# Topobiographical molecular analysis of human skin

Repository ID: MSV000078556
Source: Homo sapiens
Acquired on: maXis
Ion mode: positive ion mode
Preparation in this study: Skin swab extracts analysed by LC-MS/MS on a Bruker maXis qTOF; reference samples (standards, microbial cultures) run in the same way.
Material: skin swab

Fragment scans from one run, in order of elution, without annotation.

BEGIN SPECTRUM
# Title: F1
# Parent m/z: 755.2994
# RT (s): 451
# m/z;RelativeIntensity
117.0904;1554
163.0688;1284
188.1096;811
221.1384;743
237.0703;777
286.0682;811
310.1962;1149
323.2410;743
350.2148;946
365.1315;10000
366.1365;3276
367.1386;878
515.2351;811
555.9856;777
END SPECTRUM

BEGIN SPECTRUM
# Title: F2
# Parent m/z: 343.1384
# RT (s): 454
# m/z;RelativeIntensity
80.0083;530
105.0317;4539
106.0359;484
115.0070;484
149.0641;530
149.1345;484
162.9343;484
163.0740;10000
164.0773;2074
183.0370;507
219.0325;530
309.1642;599
325.2136;484
327.0771;507
END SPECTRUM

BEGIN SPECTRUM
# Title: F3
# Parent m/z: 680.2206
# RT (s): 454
# m/z;RelativeIntensity
337.1027;4495
338.1049;1268
339.1071;410
365.1325;10000
366.1364;2393
END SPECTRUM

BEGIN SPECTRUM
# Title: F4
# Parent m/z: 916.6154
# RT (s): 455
# m/z;RelativeIntensity
229.9213;3359
247.9297;2587
250.9116;2046
309.2758;9190
310.2767;2393
321.9298;4940
341.9388;2123
411.9415;2200
433.9390;2278
453.9422;4286
563.9706;2625
565.9592;4361
677.9763;10000
789.9902;5714
END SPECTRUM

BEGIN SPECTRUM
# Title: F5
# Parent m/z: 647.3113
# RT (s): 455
# m/z;RelativeIntensity
106.0359;608
149.0606;633
167.1331;734
234.0311;608
237.2141;608
337.1018;10000
338.1087;962
365.2288;684
366.1401;911
387.8452;734
527.3846;1620
538.3693;658
544.3876;911
611.4313;633
END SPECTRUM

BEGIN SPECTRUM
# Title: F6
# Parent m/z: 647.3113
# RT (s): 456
# m/z;RelativeIntensity
143.0812;1082
145.0020;541
161.1096;541
207.1289;612
299.2744;565
337.1001;10000
338.1032;870
347.2312;565
365.1279;1129
365.3123;588
527.3970;1647
528.3906;565
569.4623;565
645.3569;729
END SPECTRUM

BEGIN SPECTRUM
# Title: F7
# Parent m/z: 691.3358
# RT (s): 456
# m/z;RelativeIntensity
105.0337;1832
142.9438;1832
265.1039;1985
265.3208;1832
295.6807;2214
309.1220;1985
314.9060;1909
365.1315;2596
366.1488;1909
381.1011;2900
539.4031;1832
571.4138;10000
572.4291;2367
589.4203;2673
END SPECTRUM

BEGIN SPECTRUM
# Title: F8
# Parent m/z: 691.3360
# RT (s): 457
# m/z;RelativeIntensity
165.1292;983
239.0839;1404
337.1070;1614
349.1959;1158
370.1810;947
395.2951;1053
457.2677;1088
527.3915;1088
571.4119;10000
572.4189;2807
590.4465;1123
675.3841;1649
676.3911;1158
689.4487;983
END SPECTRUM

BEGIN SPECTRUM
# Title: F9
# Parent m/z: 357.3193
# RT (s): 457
# m/z;RelativeIntensity
105.0324;3242
106.0338;568
125.0941;716
135.1158;865
139.1125;959
157.1222;743
163.0735;10000
177.1589;581
181.1570;581
195.1722;716
247.2381;581
321.3129;2391
322.3159;1000
355.2776;1081
END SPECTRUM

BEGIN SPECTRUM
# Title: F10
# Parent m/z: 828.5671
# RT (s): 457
# m/z;RelativeIntensity
99.0409;1031
115.0112;1076
120.9669;1076
177.1116;986
218.9441;1031
277.0675;1121
309.2746;10000
310.2808;3137
401.2281;1121
473.3625;1031
811.5729;2017
812.5812;2466
825.4470;1479
825.9689;1927
END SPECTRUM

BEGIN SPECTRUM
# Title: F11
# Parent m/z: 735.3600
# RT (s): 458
# m/z;RelativeIntensity
195.1494;3331
234.1466;3471
265.1621;3610
365.1413;4166
365.2591;3471
379.3160;6390
429.2514;3471
615.4422;10000
616.4507;3750
634.4443;6250
635.4624;5555
636.4554;4581
732.5004;5000
733.4323;5971
END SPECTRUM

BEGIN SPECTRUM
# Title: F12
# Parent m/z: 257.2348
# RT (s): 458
# m/z;RelativeIntensity
95.0855;3644
103.0728;10000
111.0775;3136
117.0884;5507
121.0983;3644
125.0954;5931
131.1024;2797
135.1146;3389
139.1098;3728
149.1281;2710
173.1540;5594
187.1668;4151
201.1829;4916
205.1800;3899
END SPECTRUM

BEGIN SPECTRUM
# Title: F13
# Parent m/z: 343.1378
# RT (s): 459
# m/z;RelativeIntensity
104.9821;407
105.0318;4861
106.0340;535
119.0438;578
163.0733;10000
164.0727;2399
165.0779;535
195.0690;450
216.9190;471
228.0898;428
285.2080;407
302.2121;407
323.2160;471
END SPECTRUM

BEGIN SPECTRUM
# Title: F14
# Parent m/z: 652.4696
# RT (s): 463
# m/z;RelativeIntensity
309.2752;1710
310.2802;443
337.1020;10000
338.1032;1854
339.1065;443
635.4658;574
END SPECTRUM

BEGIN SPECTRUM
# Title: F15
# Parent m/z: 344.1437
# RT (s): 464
# m/z;RelativeIntensity
105.0315;4795
106.0359;914
121.1003;429
163.0732;10000
164.0746;1213
251.0739;466
341.2575;410
END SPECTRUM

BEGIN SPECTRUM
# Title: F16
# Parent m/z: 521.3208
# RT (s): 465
# m/z;RelativeIntensity
139.1114;1855
177.1116;1855
211.0957;2339
227.1261;2418
228.1270;2661
245.1387;10000
273.1303;1693
313.2706;9108
331.2829;1855
355.2555;1934
478.3588;1693
484.3671;3466
500.8460;1693
507.9948;1855
END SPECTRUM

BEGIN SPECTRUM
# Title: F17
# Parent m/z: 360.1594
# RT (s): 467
# m/z;RelativeIntensity
105.0315;3252
106.0340;472
163.0734;10000
164.0770;2085
END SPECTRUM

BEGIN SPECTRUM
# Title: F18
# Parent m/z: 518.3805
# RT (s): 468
# m/z;RelativeIntensity
105.0332;807
123.1104;849
177.0883;1615
227.1250;7329
243.1206;870
245.1367;10000
313.2703;6523
314.2779;1636
377.1915;766
481.3475;1345
483.3647;5073
484.3658;1656
485.3689;662
515.3716;766
END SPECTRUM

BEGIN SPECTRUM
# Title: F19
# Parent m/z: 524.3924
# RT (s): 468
# m/z;RelativeIntensity
239.1225;2242
285.2772;3017
311.1632;2587
351.2944;2070
479.3936;3276
507.3586;3017
509.3983;2328
521.2133;5000
521.3442;10000
521.3836;2070
522.2161;2242
522.3350;2328
522.3589;3362
522.5922;3105
END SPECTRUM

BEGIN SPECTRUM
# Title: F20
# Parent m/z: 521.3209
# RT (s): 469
# m/z;RelativeIntensity
105.0350;2200
171.0947;2133
227.1253;6333
228.1301;2467
245.1353;7667
313.2725;4867
314.2768;2667
479.3927;1933
483.3644;10000
484.3683;9400
485.3712;3000
502.3597;2200
508.4159;1667
518.9510;1667
END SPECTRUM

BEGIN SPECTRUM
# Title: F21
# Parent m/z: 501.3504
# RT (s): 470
# m/z;RelativeIntensity
97.0996;762
227.1250;6572
228.1290;1079
243.1193;1238
245.1337;4189
246.1393;1270
313.2698;2761
314.2734;952
365.1349;1206
467.3632;793
481.3442;1206
483.3655;10000
484.3672;6128
485.3660;952
END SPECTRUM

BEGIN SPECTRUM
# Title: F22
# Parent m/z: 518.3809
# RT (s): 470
# m/z;RelativeIntensity
97.1009;935
171.1008;533
177.0887;779
189.1090;974
227.1253;6934
228.1275;974
243.1255;493
245.1352;3623
246.1382;1026
313.2698;3040
314.2676;688
483.3658;10000
484.3696;2441
485.3700;1117
END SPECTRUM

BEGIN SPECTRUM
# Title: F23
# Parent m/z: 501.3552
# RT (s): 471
# m/z;RelativeIntensity
171.0983;1068
177.0868;1216
189.1078;742
223.0849;742
227.1257;5933
229.1387;682
242.9313;742
245.1352;2642
246.1386;1276
313.2709;6025
314.2733;1009
483.3672;10000
484.3680;2612
485.3667;831
END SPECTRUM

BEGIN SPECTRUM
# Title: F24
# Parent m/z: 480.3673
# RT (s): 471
# m/z;RelativeIntensity
141.1123;7690
143.1049;4807
171.0984;4807
221.1471;4807
225.1416;4614
227.1250;7310
239.1483;9424
272.1946;4614
323.2194;4614
372.1037;5771
435.3594;10000
463.3496;5190
463.3989;6348
465.3681;6152
END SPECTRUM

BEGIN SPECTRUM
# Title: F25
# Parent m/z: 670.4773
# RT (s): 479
# m/z;RelativeIntensity
184.1252;5944
221.1442;6486
227.1225;8108
228.1167;5944
257.8864;6486
313.2782;10000
343.3206;6757
355.2031;6486
366.1640;5944
387.2073;5944
517.2542;7024
545.3576;7566
667.9736;7024
668.4343;9187
END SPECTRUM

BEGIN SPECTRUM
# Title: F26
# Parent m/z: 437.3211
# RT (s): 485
# m/z;RelativeIntensity
121.1001;5897
122.0736;5642
123.1161;6922
136.1237;7181
145.0977;5642
147.1179;6152
175.1090;10000
199.1093;6412
215.0023;6152
225.1207;5642
281.1830;7691
283.2604;5642
421.3518;7436
435.2881;5897
END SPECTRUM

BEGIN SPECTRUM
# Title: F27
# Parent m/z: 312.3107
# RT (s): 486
# m/z;RelativeIntensity
105.0318;1704
111.9551;921
139.0739;1014
141.1353;1198
149.0572;10000
177.1645;1106
184.9003;1014
215.1889;1059
238.1919;1014
275.1712;1059
287.1553;1059
294.0215;1014
295.0520;1198
304.7055;1059
END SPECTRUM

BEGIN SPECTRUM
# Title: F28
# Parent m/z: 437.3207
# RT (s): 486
# m/z;RelativeIntensity
105.0730;9737
119.0849;6055
131.0798;7373
143.0764;6055
147.1285;6843
160.1294;6318
173.1040;6318
175.0117;6580
188.0577;6580
197.1281;10000
223.1087;6580
225.1634;6580
233.1225;7635
419.3287;9475
END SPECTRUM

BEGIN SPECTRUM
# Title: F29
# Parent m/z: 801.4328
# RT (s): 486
# m/z;RelativeIntensity
133.0814;499
147.1188;522
313.2746;522
340.2922;522
365.1326;3311
366.1372;1587
367.1309;522
382.1886;612
425.3347;657
438.3397;726
459.3201;10000
460.3251;3787
461.3313;612
577.4341;567
END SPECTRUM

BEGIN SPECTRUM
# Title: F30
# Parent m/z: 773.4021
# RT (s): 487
# m/z;RelativeIntensity
121.0959;948
133.0860;830
247.9178;870
253.1796;870
335.1880;1028
337.1016;3953
365.1311;1344
459.3225;10000
460.3241;3833
461.3354;1226
754.5573;1265
769.5773;948
771.1003;870
771.4537;1462
END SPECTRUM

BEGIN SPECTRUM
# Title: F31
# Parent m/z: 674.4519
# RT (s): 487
# m/z;RelativeIntensity
111.0790;1298
213.1104;3647
227.1265;2595
337.1015;7432
365.1319;10000
383.2043;4893
384.2077;2028
401.2155;6001
402.2162;1594
469.3460;3677
483.3614;2351
639.4460;3215
640.4493;2515
657.4537;2000
END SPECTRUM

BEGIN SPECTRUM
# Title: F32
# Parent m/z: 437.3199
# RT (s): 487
# m/z;RelativeIntensity
107.0476;5652
119.0867;7607
144.0841;5000
170.1046;5000
187.1440;7174
195.1179;10000
215.1364;5000
253.1891;5219
263.1813;5219
283.8899;5219
306.2241;5000
391.3456;5433
403.7370;6737
419.2432;6085
END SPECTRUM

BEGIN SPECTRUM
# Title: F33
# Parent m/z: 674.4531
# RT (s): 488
# m/z;RelativeIntensity
227.1247;1708
256.0188;1042
279.1564;1042
283.2595;2208
335.2135;917
337.0975;5415
343.1544;958
365.1324;10000
371.2797;958
385.2302;875
466.3553;958
469.3503;1000
639.4437;1833
672.4676;1250
END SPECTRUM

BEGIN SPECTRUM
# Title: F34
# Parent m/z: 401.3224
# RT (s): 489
# m/z;RelativeIntensity
109.1020;5454
118.0782;2986
119.0850;3246
133.0676;3506
141.0669;2986
175.1065;3376
189.1226;3116
201.1146;3116
222.1358;3116
245.2361;3246
273.0386;3116
291.2656;10000
337.2660;2986
399.3076;5844
END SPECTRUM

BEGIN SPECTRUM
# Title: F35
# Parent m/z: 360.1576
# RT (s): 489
# m/z;RelativeIntensity
105.0320;3931
163.0733;10000
164.0761;1170
END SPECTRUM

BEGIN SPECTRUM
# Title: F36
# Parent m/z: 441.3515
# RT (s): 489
# m/z;RelativeIntensity
105.0290;5193
107.0837;8077
109.0990;4424
109.9676;4617
119.0850;5964
121.0959;5769
133.1022;5193
135.0780;10000
175.0223;5193
187.1455;4617
189.1626;5578
332.3041;4807
409.3259;7116
439.4127;5769
END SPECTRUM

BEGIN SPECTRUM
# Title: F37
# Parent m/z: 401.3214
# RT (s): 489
# m/z;RelativeIntensity
109.0646;2448
109.0979;2767
110.1032;2448
117.0500;2448
143.0859;2660
173.1310;2448
183.1176;2553
196.0169;2553
201.1664;2341
291.2661;10000
292.2719;4683
299.1505;2341
383.3312;3617
384.3319;4151
END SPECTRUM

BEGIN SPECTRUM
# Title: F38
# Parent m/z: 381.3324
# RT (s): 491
# m/z;RelativeIntensity
111.1194;4394
125.1268;4091
131.0861;5757
133.0983;8937
137.1323;3940
140.9842;4091
145.1046;6514
157.0972;5303
159.1158;10000
161.1293;9240
191.1760;5909
241.1909;5606
262.1115;3789
283.2504;4091
END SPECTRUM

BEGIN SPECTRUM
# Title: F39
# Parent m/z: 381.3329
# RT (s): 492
# m/z;RelativeIntensity
95.0814;5973
105.0659;5278
119.0826;7081
145.0971;10000
147.1149;5973
149.1288;6108
157.0997;5695
159.1153;6525
187.1455;5417
227.1732;5278
233.2280;6525
255.2092;5834
261.2569;5695
285.2602;4305
END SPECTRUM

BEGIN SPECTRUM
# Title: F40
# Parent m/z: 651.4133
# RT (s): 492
# m/z;RelativeIntensity
149.0567;402
199.1366;402
201.1720;419
323.1157;452
337.1024;10000
338.1042;2698
339.1135;603
635.4503;419
END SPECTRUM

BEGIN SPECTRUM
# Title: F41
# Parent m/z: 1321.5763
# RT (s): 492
# m/z;RelativeIntensity
111.0439;5413
177.0895;7913
201.1015;5413
335.8871;4789
378.1956;10000
383.2036;5000
537.7234;4374
683.4341;5000
745.3439;8537
747.3366;5206
799.3871;5830
905.4421;4374
999.4895;5000
1318.6897;4374
END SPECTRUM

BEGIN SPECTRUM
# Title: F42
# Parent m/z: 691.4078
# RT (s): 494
# m/z;RelativeIntensity
97.0977;3124
167.1408;3500
209.0778;3124
275.2010;3124
366.1412;4125
397.2176;6750
398.2248;4877
415.2288;10000
416.2342;4376
483.3641;4125
484.3674;4376
653.4567;5752
688.4775;4250
689.4273;3626
END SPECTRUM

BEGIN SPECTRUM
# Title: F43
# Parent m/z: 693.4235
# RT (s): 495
# m/z;RelativeIntensity
211.0921;3207
228.1317;3773
366.1290;3867
381.1148;3207
398.2226;4808
399.2245;6317
416.2304;10000
417.2357;4055
484.3732;3018
485.3748;3112
655.4724;8959
673.4845;3773
690.5061;5376
691.4370;4620
END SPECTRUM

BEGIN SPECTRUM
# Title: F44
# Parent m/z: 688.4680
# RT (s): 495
# m/z;RelativeIntensity
125.0944;3181
171.0986;1886
227.1250;9048
245.1328;1091
397.2187;10000
398.2226;2727
415.2299;9521
416.2322;3137
417.2334;1477
483.3651;5659
484.3664;1364
653.4599;5752
654.4634;3137
655.4721;1364
END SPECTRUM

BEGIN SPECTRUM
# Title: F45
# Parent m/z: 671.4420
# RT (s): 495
# m/z;RelativeIntensity
107.0852;1114
125.0951;2202
171.1007;1061
227.1258;6445
228.1309;1353
397.2203;10000
398.2238;2759
415.2303;5864
416.2309;1326
483.3660;6050
484.3634;2202
485.3703;1167
653.4586;5093
654.4669;3447
END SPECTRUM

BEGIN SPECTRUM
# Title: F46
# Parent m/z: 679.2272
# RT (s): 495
# m/z;RelativeIntensity
337.1019;5210
338.1040;991
339.1044;450
365.1320;10000
366.1349;2891
367.1378;715
END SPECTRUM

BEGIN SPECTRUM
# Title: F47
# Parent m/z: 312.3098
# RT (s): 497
# m/z;RelativeIntensity
95.0864;4884
105.0316;7904
125.0950;4652
149.0563;10000
228.9763;6044
268.3021;4884
310.1366;5812
END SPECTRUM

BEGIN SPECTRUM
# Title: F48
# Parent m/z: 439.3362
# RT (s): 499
# m/z;RelativeIntensity
119.0837;8981
123.0795;7798
135.0755;7969
145.0995;10000
149.0957;7798
159.1137;5592
189.1580;6778
191.1429;7627
200.1525;4576
233.1467;6272
239.1469;6611
301.2199;6778
421.3414;8133
422.3613;4914
END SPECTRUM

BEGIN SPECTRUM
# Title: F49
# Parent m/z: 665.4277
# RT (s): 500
# m/z;RelativeIntensity
134.1062;3499
216.9335;3373
231.1746;3124
240.1688;2998
313.2709;4122
331.2392;3250
365.1270;10000
388.2347;2749
524.8710;3250
599.4254;9497
627.4651;3124
635.3298;2875
662.4767;4122
663.4616;3873
END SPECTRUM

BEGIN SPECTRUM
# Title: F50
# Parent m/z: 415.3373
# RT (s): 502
# m/z;RelativeIntensity
133.0997;3898
141.0895;4236
146.1005;3898
147.1164;4745
151.1075;3730
151.1442;3730
171.0653;4407
213.1620;4068
353.2833;4745
371.0459;3898
401.2143;10000
401.2558;4236
413.1758;4745
413.2757;4916
END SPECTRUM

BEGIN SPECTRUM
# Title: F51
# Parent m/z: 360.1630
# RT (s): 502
# m/z;RelativeIntensity
105.0316;1957
106.0350;460
163.0730;10000
164.0760;1098
END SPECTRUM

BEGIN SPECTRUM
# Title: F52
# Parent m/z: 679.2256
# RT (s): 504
# m/z;RelativeIntensity
337.1021;7407
338.1047;1208
365.1332;10000
366.1379;2433
END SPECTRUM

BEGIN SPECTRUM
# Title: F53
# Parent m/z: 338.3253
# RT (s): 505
# m/z;RelativeIntensity
107.9690;2441
125.0924;2678
127.0751;1811
135.1164;4802
150.1291;1890
151.1466;2599
156.1331;2992
195.1743;1969
198.1772;1969
213.1986;1969
237.2171;1890
296.2837;2284
303.3063;2836
321.3094;10000
END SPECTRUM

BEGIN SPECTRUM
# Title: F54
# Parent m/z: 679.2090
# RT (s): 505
# m/z;RelativeIntensity
337.1029;5200
338.1042;1360
365.1330;10000
366.1380;2129
367.1314;494
END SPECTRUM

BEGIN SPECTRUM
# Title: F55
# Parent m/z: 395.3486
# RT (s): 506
# m/z;RelativeIntensity
105.0659;3179
107.0830;4575
117.0660;2946
128.0564;2946
131.0842;4265
133.1007;6050
145.0991;10000
147.1143;3102
159.1145;4575
195.1198;5353
213.1625;3102
215.1734;4342
302.2858;3025
329.3192;3025
END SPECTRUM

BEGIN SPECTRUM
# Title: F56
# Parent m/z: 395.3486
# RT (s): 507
# m/z;RelativeIntensity
105.0668;3358
117.0691;4038
119.0831;3553
131.0836;3383
133.0989;5911
145.0992;10000
147.1152;3188
159.1156;7494
173.1307;3383
213.1626;3188
241.1920;3213
255.2062;5109
275.2738;4111
283.2396;2895
END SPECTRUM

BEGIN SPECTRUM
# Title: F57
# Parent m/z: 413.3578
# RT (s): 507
# m/z;RelativeIntensity
144.0950;2127
145.1002;2446
147.1150;2411
159.1130;2341
163.1440;1383
173.1285;1702
177.1260;2446
189.1608;1347
241.1911;1666
255.2102;1347
261.2605;1596
395.3641;10000
396.3694;4469
411.3580;2908
END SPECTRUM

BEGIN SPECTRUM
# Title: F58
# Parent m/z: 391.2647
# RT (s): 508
# m/z;RelativeIntensity
105.0661;1610
117.0693;1653
129.0527;1187
133.0983;1398
147.1133;1694
149.0209;10000
150.0238;1356
151.0269;1949
159.1174;1780
167.0298;3982
199.1440;1694
251.0463;3052
301.2862;1271
375.3399;1398
END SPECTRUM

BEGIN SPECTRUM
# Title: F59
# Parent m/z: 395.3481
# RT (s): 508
# m/z;RelativeIntensity
117.0678;1718
119.0845;1858
121.0994;1770
131.0835;1702
133.1004;3021
135.1145;1614
145.0988;10000
147.1140;3195
159.1140;6254
173.1295;2031
199.1475;2588
201.1580;1823
213.1615;1979
255.2086;3630
END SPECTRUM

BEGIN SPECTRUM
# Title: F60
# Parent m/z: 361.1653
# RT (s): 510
# m/z;RelativeIntensity
105.0316;4944
106.0354;578
163.0732;10000
164.0777;2046
END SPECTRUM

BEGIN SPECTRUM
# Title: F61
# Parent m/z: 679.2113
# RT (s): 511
# m/z;RelativeIntensity
283.2592;882
337.1039;5747
338.1069;1198
365.1338;10000
366.1353;2637
367.1414;882
END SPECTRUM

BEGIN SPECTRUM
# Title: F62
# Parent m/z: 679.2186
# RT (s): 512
# m/z;RelativeIntensity
283.2597;530
337.1018;5161
338.1057;1150
365.1324;10000
366.1357;2891
367.1393;490
676.6091;470
END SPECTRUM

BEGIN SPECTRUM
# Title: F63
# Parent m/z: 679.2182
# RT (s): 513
# m/z;RelativeIntensity
283.2618;773
335.1807;406
337.1031;6743
338.1066;1793
365.1326;10000
366.1366;2112
367.1417;725
END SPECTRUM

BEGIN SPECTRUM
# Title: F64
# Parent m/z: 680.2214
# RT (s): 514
# m/z;RelativeIntensity
283.2616;422
337.1021;4585
338.1026;865
365.1329;10000
366.1380;1737
367.1434;463
END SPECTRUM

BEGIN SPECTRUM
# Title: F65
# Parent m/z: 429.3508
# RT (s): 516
# m/z;RelativeIntensity
117.0930;5000
121.0587;5000
135.1143;7504
157.0984;6350
172.1149;5000
226.9471;5770
393.2160;6350
393.2554;5387
395.3596;4810
400.7184;5000
409.3299;6157
411.3629;10000
426.2701;5770
427.3832;5577
END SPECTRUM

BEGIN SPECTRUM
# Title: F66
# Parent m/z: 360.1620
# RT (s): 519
# m/z;RelativeIntensity
105.0314;2937
163.0729;10000
164.0759;1272
END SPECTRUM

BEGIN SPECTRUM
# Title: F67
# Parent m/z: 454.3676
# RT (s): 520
# m/z;RelativeIntensity
107.0825;634
121.1024;634
135.0750;663
138.1259;634
156.1095;750
179.1043;1066
211.2032;750
228.2247;663
407.3489;778
436.3757;10000
436.4381;807
437.3821;2910
438.3790;1412
448.8000;778
END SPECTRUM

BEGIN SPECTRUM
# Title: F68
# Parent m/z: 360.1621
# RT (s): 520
# m/z;RelativeIntensity
105.0318;3054
163.0732;10000
164.0753;1371
END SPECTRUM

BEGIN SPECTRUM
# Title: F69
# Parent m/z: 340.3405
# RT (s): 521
# m/z;RelativeIntensity
105.0308;6829
106.0338;769
133.9843;646
149.0203;615
153.1256;584
163.0728;9229
167.0328;708
167.1485;708
180.1381;677
217.1093;1015
301.2277;646
324.8586;615
338.1059;10000
338.3348;1138
END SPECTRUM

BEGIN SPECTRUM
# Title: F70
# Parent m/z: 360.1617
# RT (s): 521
# m/z;RelativeIntensity
105.0320;3340
106.0343;475
163.0731;10000
164.0762;1333
END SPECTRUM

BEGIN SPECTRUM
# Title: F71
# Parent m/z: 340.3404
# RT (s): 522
# m/z;RelativeIntensity
105.0314;1873
163.0731;10000
338.1050;6630
338.3381;409
END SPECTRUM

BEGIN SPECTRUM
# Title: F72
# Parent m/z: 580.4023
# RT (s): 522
# m/z;RelativeIntensity
115.1107;2486
173.1512;1989
231.1937;1591
243.1745;2486
269.7150;2039
338.1014;1541
568.9329;2935
569.4377;1989
569.9316;2636
571.4070;4428
571.9089;2586
577.4470;6812
577.9428;10000
578.4568;4079
END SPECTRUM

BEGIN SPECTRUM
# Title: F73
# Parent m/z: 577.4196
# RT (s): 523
# m/z;RelativeIntensity
115.1100;1869
173.1494;3297
231.1934;4287
269.7157;2144
289.2326;1814
298.7400;2309
299.2468;2529
337.1026;5000
365.1309;4013
568.9321;10000
569.4301;8242
569.9343;4617
571.4120;3408
571.9050;3242
END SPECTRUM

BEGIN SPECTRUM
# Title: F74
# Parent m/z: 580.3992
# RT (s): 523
# m/z;RelativeIntensity
117.0873;4016
231.1898;3247
272.1946;2906
301.2141;2392
560.7631;2735
568.9328;4956
569.4305;8462
569.9346;2649
571.3993;5553
571.9086;3332
572.4095;5553
577.4413;9314
577.9490;10000
578.4496;8717
END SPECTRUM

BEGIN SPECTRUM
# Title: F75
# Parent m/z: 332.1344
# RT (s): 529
# m/z;RelativeIntensity
105.0316;2158
107.0414;504
149.0581;10000
150.0632;1108
END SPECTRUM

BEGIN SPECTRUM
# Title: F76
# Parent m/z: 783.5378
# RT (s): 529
# m/z;RelativeIntensity
173.1517;1696
185.1220;1130
231.1878;1218
337.0992;1653
365.1357;3043
366.1348;1218
588.5132;1392
621.4354;1522
769.5970;1522
773.0781;1130
779.6759;1261
780.5870;10000
781.0945;8176
781.5920;3654
END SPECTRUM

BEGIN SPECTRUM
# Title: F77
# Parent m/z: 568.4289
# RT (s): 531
# m/z;RelativeIntensity
125.0949;1501
151.1141;2847
167.1052;2174
177.1233;1423
183.1050;1501
195.0982;3833
195.1328;1621
213.1145;1660
277.1778;3755
295.1881;10000
296.1895;5693
297.1971;1621
365.1312;1937
568.4356;1462
END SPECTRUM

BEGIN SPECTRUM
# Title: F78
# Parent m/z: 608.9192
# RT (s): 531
# m/z;RelativeIntensity
96.0914;994
267.1524;1305
298.7405;994
322.1766;839
327.2620;1087
337.0944;1087
338.1026;901
366.1411;1118
423.3599;10000
424.3639;1025
425.3679;1118
597.9546;1615
606.4659;2515
606.9667;1118
END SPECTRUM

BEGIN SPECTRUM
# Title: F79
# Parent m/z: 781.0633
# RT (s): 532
# m/z;RelativeIntensity
115.0682;1788
115.1095;3445
117.0867;2980
174.1544;2384
231.1894;2384
283.2628;2517
337.1001;1921
365.1334;10000
366.1371;3973
765.5122;2318
767.6039;1854
772.0897;1986
777.6295;2450
778.6642;2120
END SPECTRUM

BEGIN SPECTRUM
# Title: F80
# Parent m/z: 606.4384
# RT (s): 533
# m/z;RelativeIntensity
115.1100;4814
173.1515;4212
261.1074;2256
262.1121;2482
337.1030;5565
365.1325;4588
423.3604;4136
495.2930;2631
597.9500;6692
598.4567;10000
598.9512;3986
600.4319;5864
600.9272;4661
603.4203;4435
END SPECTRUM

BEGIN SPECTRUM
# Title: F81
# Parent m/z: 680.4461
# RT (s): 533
# m/z;RelativeIntensity
327.0725;1223
337.1019;4985
338.1051;1715
365.1332;10000
366.1366;3467
367.1378;521
383.1379;1006
439.1995;1115
495.2605;441
663.4487;1469
664.4557;738
END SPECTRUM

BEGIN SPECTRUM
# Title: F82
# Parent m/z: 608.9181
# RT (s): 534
# m/z;RelativeIntensity
173.1501;2535
231.1937;1109
243.1776;1010
269.7190;970
298.7387;1584
337.0985;950
365.1293;1366
423.3622;1149
597.9542;2337
598.4512;2673
598.9666;1248
600.4357;1069
606.4664;7584
606.9659;10000
END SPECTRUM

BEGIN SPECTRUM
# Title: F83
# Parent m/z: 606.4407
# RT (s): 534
# m/z;RelativeIntensity
107.0846;2185
115.1092;3614
119.0980;2353
173.1524;3025
233.1664;2353
311.2194;3614
365.1335;4369
366.1357;4873
530.4102;2269
597.9526;9917
598.4563;10000
598.9554;4537
600.4248;3110
603.4186;2353
END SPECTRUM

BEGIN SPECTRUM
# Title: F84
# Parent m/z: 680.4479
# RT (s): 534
# m/z;RelativeIntensity
327.0768;626
337.1029;5811
338.1074;1305
365.1338;10000
366.1364;2959
367.1377;665
383.1361;1674
384.1400;441
439.1988;2155
495.2637;916
607.3817;599
663.4488;2971
664.4555;1482
665.4587;613
END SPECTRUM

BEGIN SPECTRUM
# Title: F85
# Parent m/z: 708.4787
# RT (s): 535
# m/z;RelativeIntensity
365.1331;10000
366.1357;2444
367.1407;485
383.1391;1040
439.2000;1251
496.2706;498
663.4501;753
664.4484;715
END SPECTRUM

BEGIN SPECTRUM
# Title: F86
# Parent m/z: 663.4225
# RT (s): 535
# m/z;RelativeIntensity
251.0406;2015
327.0786;10000
328.0795;3432
333.1672;2239
337.1017;2090
383.1432;8806
384.1507;3432
439.2037;4180
440.1990;2762
495.2550;2015
607.3881;3432
608.3853;1941
661.4595;2239
661.5009;2239
END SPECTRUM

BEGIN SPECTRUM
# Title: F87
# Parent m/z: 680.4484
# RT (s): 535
# m/z;RelativeIntensity
327.0760;932
337.1027;4846
338.1040;1299
365.1334;10000
366.1359;2959
383.1371;1130
439.2001;831
440.2056;530
495.2629;538
663.4506;3650
664.4523;1836
665.4622;526
END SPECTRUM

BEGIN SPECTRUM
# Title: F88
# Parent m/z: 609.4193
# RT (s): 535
# m/z;RelativeIntensity
115.1102;1932
173.1522;4346
231.1938;3382
261.2078;2415
269.7139;2609
272.1945;2415
597.9557;4684
598.4615;2415
598.9607;1691
600.4311;3864
606.4647;10000
606.9677;8985
607.4095;1787
607.4683;5992
END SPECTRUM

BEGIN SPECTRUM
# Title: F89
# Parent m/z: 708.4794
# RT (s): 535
# m/z;RelativeIntensity
327.0724;553
328.0791;501
365.1331;10000
366.1356;2708
367.1388;501
383.1381;1037
439.2000;920
440.2058;757
495.2614;419
663.4540;1177
664.4577;478
END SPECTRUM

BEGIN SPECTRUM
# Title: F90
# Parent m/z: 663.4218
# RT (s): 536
# m/z;RelativeIntensity
119.0828;1810
251.0455;3715
285.2112;1477
327.0779;4333
328.0772;2763
365.1349;1429
383.1407;10000
384.1401;1524
439.1983;3334
495.2611;1667
607.3826;3904
608.3879;3095
625.4016;1524
661.4609;2333
END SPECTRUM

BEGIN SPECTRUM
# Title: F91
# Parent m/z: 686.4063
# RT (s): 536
# m/z;RelativeIntensity
115.1114;4037
206.1342;3861
215.1597;4037
289.1126;4563
303.1250;5090
328.0843;5616
337.0999;7368
347.2555;4037
351.2981;5090
385.1442;4037
429.2430;4037
433.3058;4037
628.4681;4037
665.4547;10000
END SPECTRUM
